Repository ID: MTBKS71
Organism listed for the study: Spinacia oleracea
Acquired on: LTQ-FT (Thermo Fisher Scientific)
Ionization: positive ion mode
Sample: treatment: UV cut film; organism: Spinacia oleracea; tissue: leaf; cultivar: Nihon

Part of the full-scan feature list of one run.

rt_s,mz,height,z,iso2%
2145,425.274,1.1e4,-,-
2145,460.712,1.0e4,-,-
2147,921.406,1.1e4,-,-
2147,1098.069,1.1e4,2,-
2149,425.286,1.0e4,-,-
2151,1382.084,9.8e3,-,-
2153,897.487,1.9e4,1,-
2153,439.358,1.7e4,-,-
2153,914.512,1.6e4,1,-
2153,382.030,8.0e3,-,-
2155,614.306,1.7e4,-,-
2161,691.073,2.5e4,-,-
2161,552.863,2.0e4,-,-
2161,789.797,1.9e4,-,-
2161,1105.696,1.6e4,-,-
2161,502.604,1.5e4,-,-
2161,394.905,1.5e4,-,-
2161,1382.109,1.4e4,-,-
2161,921.423,1.3e4,-,-
2161,425.282,1.3e4,-,-
2161,368.579,1.0e4,-,-
2163,614.292,2.3e4,-,-
2163,1461.431,1.9e4,1,-
2163,1462.102,1.5e4,-,-
2163,1104.064,7.3e3,2,-
2165,614.308,2.0e4,-,-
2165,691.094,2.0e4,-,-
2165,789.820,1.7e4,-,-
2165,557.300,1.3e4,-,-
2165,1461.769,1.2e4,-,-
2165,921.450,1.1e4,-,-
2165,394.918,1.1e4,-,-
2165,425.294,1.1e4,-,-
2165,378.030,9.1e3,-,-
2165,552.874,8.1e3,-,-
2165,541.617,7.9e3,-,-
2165,818.413,7.5e3,-,-
2167,617.421,1.7e4,1,-
2167,359.736,8.5e3,-,-
2175,699.358,2.4e4,1,-
2175,236.184,2.3e4,-,-
2175,789.775,2.0e4,-,-
2175,552.847,1.9e4,-,-
2175,921.400,1.5e4,-,-
2175,394.893,1.5e4,-,-
2175,425.271,1.4e4,-,-
2175,502.591,1.4e4,-,-
2175,368.574,9.0e3,-,-
2175,704.335,8.5e3,-,-
2175,677.341,7.8e3,-,-
2177,1335.737,3.0e4,1,-
2177,1148.602,2.2e4,2,-
2177,308.001,1.8e4,-,-
2177,1485.768,1.6e4,1,-
2177,715.332,1.5e4,1,-
2177,1105.670,1.3e4,-,-
2177,612.210,1.2e4,-,-
2177,1133.746,1.2e4,-,-
2177,736.413,1.1e4,-,-
2177,761.445,1.1e4,-,-
2177,1026.488,9.9e3,-,-
2177,747.430,9.2e3,-,-
2179,614.285,2.5e4,-,-
2179,552.854,2.0e4,-,-
2179,394.898,1.7e4,-,-
2179,309.998,1.6e4,-,-
2179,502.597,1.6e4,-,-
2179,460.715,1.6e4,-,-
2179,425.276,1.2e4,-,-
2179,368.573,9.8e3,-,-
2181,1458.485,7.5e3,-,-
2184,691.081,2.2e4,-,-
2184,614.296,2.1e4,-,-
2184,826.424,1.9e4,1,-
2184,789.801,1.6e4,-,-
2184,394.909,1.1e4,-,-
2184,394.911,1.1e4,-,-
2186,1238.029,1.4e4,3,-
2190,508.341,2.3e4,-,-
2190,249.206,2.3e4,-,-
2190,266.233,1.8e4,-,-
2190,840.403,1.5e4,1,-
2192,825.382,1.1e4,-,-
2196,762.213,3.0e4,1,109
2196,387.181,2.1e4,1,-
2196,404.207,1.4e4,-,-
2196,789.758,1.0e4,-,-
2196,509.344,8.1e3,-,-
2196,552.824,7.6e3,-,-
2198,614.267,1.6e4,-,-
2198,766.206,1.1e4,-,-
2200,921.385,9.5e3,-,-
2200,691.029,8.7e3,-,-
2204,236.184,2.3e4,-,-
2204,541.616,1.0e4,-,-
2204,781.439,8.3e3,1,-
2206,541.282,2.4e4,-,-
2206,309.998,1.5e4,-,-
2206,381.036,1.1e4,-,-
2206,382.030,7.8e3,-,-
2208,551.854,1.1e4,-,-
2212,504.318,2.8e4,-,-
2212,1095.569,1.2e4,-,-
2214,502.601,1.4e4,-,-
2216,699.358,2.9e4,-,-
2216,691.080,2.5e4,-,-
2216,614.294,2.4e4,-,-
2216,789.795,2.1e4,-,-
2216,552.870,1.7e4,-,-
2216,921.423,1.6e4,-,-
2216,1052.410,1.4e4,-,-
2216,460.720,1.3e4,-,-
2216,394.908,1.2e4,-,-
2216,1146.758,8.8e3,-,-
2217,715.332,2.7e4,1,-
2217,747.429,1.8e4,1,-
2217,253.080,1.7e4,-,-
2217,1054.405,1.6e4,-,-
2217,394.886,1.5e4,-,-
2217,460.696,1.2e4,-,-
2217,610.212,1.0e4,-,-
2219,789.772,3.0e4,-,-
2219,861.361,2.6e4,1,-
2219,1148.602,2.5e4,2,-
2219,1105.669,2.4e4,-,-
2219,921.399,2.3e4,-,-
2219,502.586,2.1e4,-,-
2219,394.894,2.0e4,-,-
2219,552.862,1.9e4,-,-
2219,839.429,1.9e4,-,-
2219,460.706,1.8e4,-,-
2219,394.903,1.7e4,-,-
2219,761.444,1.7e4,1,-
2219,691.034,1.7e4,-,-
2219,1026.485,1.6e4,-,-
2219,502.607,1.5e4,-,-
2219,1335.737,1.4e4,-,-
2219,425.279,1.4e4,-,-
2219,368.576,1.3e4,-,-
2219,368.561,1.2e4,-,-
2219,766.069,1.2e4,3,-
2219,1108.429,1.0e4,-,-
2221,253.089,2.5e4,-,-
2221,1382.065,2.5e4,-,-
2221,502.590,2.0e4,-,-
2221,368.572,1.5e4,-,-
2221,552.833,1.4e4,-,-
2221,425.261,1.4e4,-,-
2221,614.258,1.4e4,-,-
2221,502.577,1.1e4,-,-
2221,378.030,1.0e4,-,-
2221,700.361,9.9e3,-,-
2221,677.337,9.4e3,-,-
2223,394.899,2.2e4,-,-
2223,460.713,2.2e4,-,-
2223,502.595,2.0e4,-,-
2223,1097.696,9.1e3,-,-
2226,350.117,2.4e4,-,-
2226,425.273,2.3e4,-,-
2226,812.420,1.3e4,-,-
2228,541.614,8.8e3,-,-
2229,541.282,2.5e4,-,-
2229,963.297,1.7e4,2,-
2231,963.548,1.2e4,-,-
2233,236.184,2.7e4,-,-
2235,541.274,8.4e3,-,-
2240,308.001,1.7e4,-,-
2240,1105.722,9.2e3,-,-
2242,963.046,1.6e4,-,-
2242,502.582,1.5e4,-,-
2242,425.264,1.3e4,-,-
2246,325.238,2.7e4,1,-
2246,973.577,2.6e4,1,-
2246,836.402,1.7e4,1,-
2246,1382.068,1.2e4,-,-
2246,546.328,1.1e4,-,-
2246,378.030,9.1e3,-,-
2246,525.247,8.1e3,-,-
2246,995.559,7.7e3,-,-
2247,1095.568,3.0e4,1,26
2247,990.603,2.7e4,1,-
2247,469.280,2.0e4,1,-
2247,691.099,2.0e4,-,-
2247,1053.560,1.9e4,2,-
2247,509.273,1.0e4,-,-
2251,541.282,2.2e4,-,-
2253,614.297,2.0e4,-,-
2253,691.082,1.9e4,-,-
2253,789.803,1.5e4,-,-
2253,552.871,1.3e4,-,-
2253,502.611,1.1e4,-,-
2253,394.911,9.9e3,-,-
2253,460.728,9.7e3,-,-
2253,425.285,9.1e3,-,-
2253,394.906,7.9e3,-,-
2253,425.290,7.7e3,-,-
2253,460.723,7.6e3,-,-
2256,394.892,1.4e4,-,-
2256,460.708,1.2e4,-,-
2256,502.586,1.2e4,-,-
